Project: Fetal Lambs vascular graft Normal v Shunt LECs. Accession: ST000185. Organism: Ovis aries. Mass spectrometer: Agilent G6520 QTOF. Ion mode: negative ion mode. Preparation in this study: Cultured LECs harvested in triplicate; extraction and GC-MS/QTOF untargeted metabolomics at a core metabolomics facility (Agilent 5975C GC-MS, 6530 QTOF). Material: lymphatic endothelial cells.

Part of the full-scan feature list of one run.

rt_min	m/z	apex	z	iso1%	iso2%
14.12	705.991	9.7e3	-	-	-
14.14	235.005	6.0e3	-	-	-
14.14	1040.037	1.7e3	-	-	-
14.15	806.988	7.1e3	-	-	-
14.15	221.008	6.9e3	-	-	-
14.15	254.900	2.2e3	-	-	-
14.17	1030.012	2.9e3	1	31	-
14.17	580.256	1.9e3	-	-	-
14.19	207.005	5.0e3	-	-	-
14.20	605.997	1.8e3	-	-	-
14.25	244.965	2.0e3	-	-	-
14.30	279.233	3.4e3	-	-	-
14.30	232.924	3.3e3	-	-	-
14.35	980.018	5.3e5	-	-	-
14.35	805.985	4.0e4	-	-	-
14.35	880.021	7.6e3	-	-	-
14.35	240.969	4.7e3	-	-	-
14.35	249.012	3.9e3	-	-	-
14.35	263.035	2.1e3	-	-	-
14.35	168.836	1.6e3	-	-	-
14.35	412.824	1.6e3	-	-	-
14.54	965.999	6.6e4	1	27	-
14.57	254.899	1.6e3	-	-	-
14.59	866.005	2.3e3	-	-	-
14.59	179.012	1.9e3	-	-	-
14.69	968.001	3.7e3	-	-	-
14.69	192.995	3.3e3	-	-	-
14.69	194.904	2.3e3	1	21	-
14.74	255.233	6.4e3	-	-	-
14.75	221.013	6.1e3	-	-	-
14.75	157.123	2.6e3	-	-	-
14.79	179.011	2.1e3	-	-	-
14.82	706.995	1.6e3	-	-	-
14.84	221.015	6.3e3	-	-	-
14.85	248.972	6.7e3	-	-	-
14.85	232.924	4.6e3	-	-	-
14.89	283.263	3.6e3	-	-	-
14.92	292.891	1.6e3	-	-	-
14.94	194.906	2.2e3	-	-	-
14.94	179.011	1.9e3	-	-	-
14.94	244.965	1.8e3	-	-	-
14.99	136.871	1.6e3	-	-	-
15.12	192.995	3.6e3	-	-	-
15.14	306.076	2.4e3	-	-	-
15.24	179.005	1.8e3	-	-	-
15.40	143.107	1.8e3	-	-	-
15.40	171.138	1.7e3	-	-	-
15.47	309.101	2.0e3	-	-	-
15.49	272.883	2.1e3	-	-	-
15.55	254.900	1.7e3	-	-	-
15.60	194.906	4.0e3	-	-	-
15.77	881.025	1.7e3	-	-	-
15.85	187.097	1.8e3	-	-	-
15.87	235.005	5.5e3	-	-	-
15.87	194.905	3.0e3	-	-	-
15.89	179.012	2.4e3	-	-	-
15.90	265.148	1.6e3	-	-	-
15.92	152.046	2.3e3	-	-	-
16.00	192.994	3.4e3	-	-	-
16.05	182.997	2.4e3	-	-	-
16.09	192.997	3.1e3	-	-	-
16.15	420.996	3.7e3	-	-	-
16.15	343.018	3.2e3	-	-	-
16.19	531.091	2.9e3	-	-	-
16.19	225.010	1.7e3	-	-	-
16.20	265.042	4.9e4	-	-	-
16.20	254.901	1.8e3	-	-	-
16.22	264.039	3.9e3	-	-	-
16.24	363.008	1.1e4	-	-	-
16.24	252.912	6.3e3	1	12	-
16.24	96.969	3.9e3	-	-	-
16.24	174.941	2.7e3	-	-	-
16.24	384.991	2.5e3	-	-	-
16.27	118.942	5.0e3	-	-	-
16.29	254.905	2.2e3	-	-	-
16.30	348.901	1.7e3	-	-	-
16.34	288.950	3.5e3	-	-	-
16.57	242.966	3.2e3	-	-	-
16.60	121.029	1.6e5	1	8	-
16.62	165.019	1.2e5	1	9	1
16.62	77.040	1.0e4	1	9	-
16.62	187.000	4.3e3	-	-	-
16.99	244.965	2.0e3	-	-	-
17.04	234.912	2.7e3	-	-	-
17.04	179.012	2.2e3	-	-	-
17.05	312.890	1.9e3	-	-	-
17.07	174.949	3.3e3	-	-	-
17.07	234.915	2.7e3	-	-	-
17.10	252.916	1.9e3	-	-	-
17.19	179.014	2.1e3	-	-	-
17.19	605.997	1.7e3	-	-	-
17.27	232.927	1.6e3	-	-	-
17.32	192.995	3.1e3	-	-	-
17.45	179.020	3.2e3	-	-	-
17.49	417.097	2.1e3	-	-	-
17.52	300.016	2.1e3	-	-	-
17.54	197.039	8.3e4	1	1	2
17.55	116.025	1.3e4	-	-	-
17.55	378.989	9.2e3	-	-	-
17.55	191.017	1.8e3	-	-	-
